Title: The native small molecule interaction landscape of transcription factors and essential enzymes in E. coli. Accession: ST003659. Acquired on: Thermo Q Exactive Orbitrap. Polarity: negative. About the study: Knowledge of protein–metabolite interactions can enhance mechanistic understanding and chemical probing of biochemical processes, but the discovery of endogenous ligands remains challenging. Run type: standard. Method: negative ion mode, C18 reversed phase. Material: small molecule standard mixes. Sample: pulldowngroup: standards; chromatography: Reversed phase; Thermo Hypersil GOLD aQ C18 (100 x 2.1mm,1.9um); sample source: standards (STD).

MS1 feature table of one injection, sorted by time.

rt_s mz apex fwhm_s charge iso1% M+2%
32 256.010 1.1e5 6 - - -
32 750.763 7.0e4 24 - - -
32 431.972 6.7e4 5 - - -
32 637.783 5.9e4 23 - - -
32 663.950 5.6e4 6 - - -
32 808.767 5.2e4 15 - - -
32 490.898 5.1e4 14 - - -
32 734.786 5.0e4 21 - - -
33 330.016 1.1e5 10 - - -
33 533.991 8.5e4 7 - - -
33 344.962 8.4e4 7 - - -
33 312.904 4.5e4 24 - - -
33 668.789 4.3e4 19 - - -
33 462.902 4.2e4 12 - - -
33 924.693 3.4e4 10 - - -
33 763.895 3.4e4 5 - - -
33 652.791 2.8e4 6 - - -
33 763.780 2.8e4 7 - - -
34 216.968 1.1e5 24 1 26 -
34 206.103 1.0e5 7 - - -
34 498.826 4.8e4 17 - - -
34 752.758 4.5e4 15 - - -
34 512.826 4.2e4 19 - - -
34 230.981 4.2e4 5 - - -
34 637.987 4.0e4 4 - - -
34 474.902 3.8e4 12 - - -
34 635.820 2.7e4 6 - - -
34 266.924 2.5e4 8 - - -
35 302.952 1.1e5 22 - - -
35 214.987 9.3e4 22 - - -
35 272.045 7.1e4 4 - - -
35 468.876 5.5e4 25 - - -
35 607.976 4.7e4 4 - - -
35 318.050 4.3e4 4 - - -
35 378.071 4.1e4 4 - - -
35 508.028 4.0e4 4 - - -
35 591.999 3.1e4 4 - - -
36 410.869 9.1e4 20 - - -
36 264.934 8.7e4 27 - - -
36 650.815 7.3e4 14 - - -
36 794.735 7.0e4 23 - - -
36 460.887 6.2e4 20 - - -
36 408.891 5.7e4 20 - - -
36 440.356 5.2e4 12 2 77 -
36 462.851 5.1e4 15 - - -
36 444.909 4.6e4 16 - - -
36 386.992 4.4e4 20 - - -
36 478.880 4.2e4 25 - - -
36 348.878 3.8e4 16 - - -
36 736.781 3.8e4 12 - - -
36 766.739 3.7e4 21 - - -
36 908.715 3.7e4 18 - - -
36 340.889 3.7e4 7 - - -
36 578.827 3.4e4 19 - - -
36 576.811 3.2e4 16 - - -
36 523.854 3.0e4 6 - - -
36 304.772 2.8e4 18 - - -
37 330.930 1.1e5 21 - - -
37 524.833 9.6e4 19 - - -
37 448.887 8.5e4 23 - - -
37 394.892 8.2e4 26 - - -
37 508.855 7.6e4 20 1 34 77
37 489.830 7.4e4 13 - - -
37 452.864 7.2e4 20 - - -
37 652.758 7.0e4 22 - - -
37 344.945 6.9e4 20 - - -
37 206.972 6.8e4 17 - - -
37 432.909 6.8e4 23 - - -
37 536.851 6.7e4 21 - - -
37 329.004 6.4e4 29 - - -
37 248.950 6.4e4 14 - - -
37 562.797 6.2e4 15 - - -
37 538.795 5.8e4 18 - - -
37 574.815 5.7e4 22 - - -
37 455.832 5.5e4 19 - - -
37 209.961 5.3e4 29 - - -
37 500.848 5.1e4 27 - - -
37 352.934 5.0e4 7 - - -
37 619.789 4.8e4 6 - - -
37 364.864 4.7e4 14 - - -
37 432.891 4.6e4 18 - - -
37 218.966 4.6e4 19 - - -
37 436.866 4.6e4 9 - - -
37 425.858 4.5e4 16 - - -
37 602.807 4.4e4 19 - - -
37 462.832 4.2e4 14 - - -
37 738.747 4.2e4 17 - - -
37 250.947 4.1e4 13 - - -
37 448.852 4.0e4 16 - - -
37 634.766 3.9e4 15 - - -
37 666.793 3.8e4 9 - - -
37 554.807 3.5e4 11 - - -
37 548.798 3.2e4 14 - - -
37 862.726 3.1e4 8 - - -
37 305.054 2.9e4 13 - - -
37 399.859 2.9e4 11 - - -
37 402.864 2.9e4 14 - - -
37 458.925 2.8e4 8 - - -
37 624.761 2.8e4 10 - - -
37 593.811 2.7e4 16 - - -
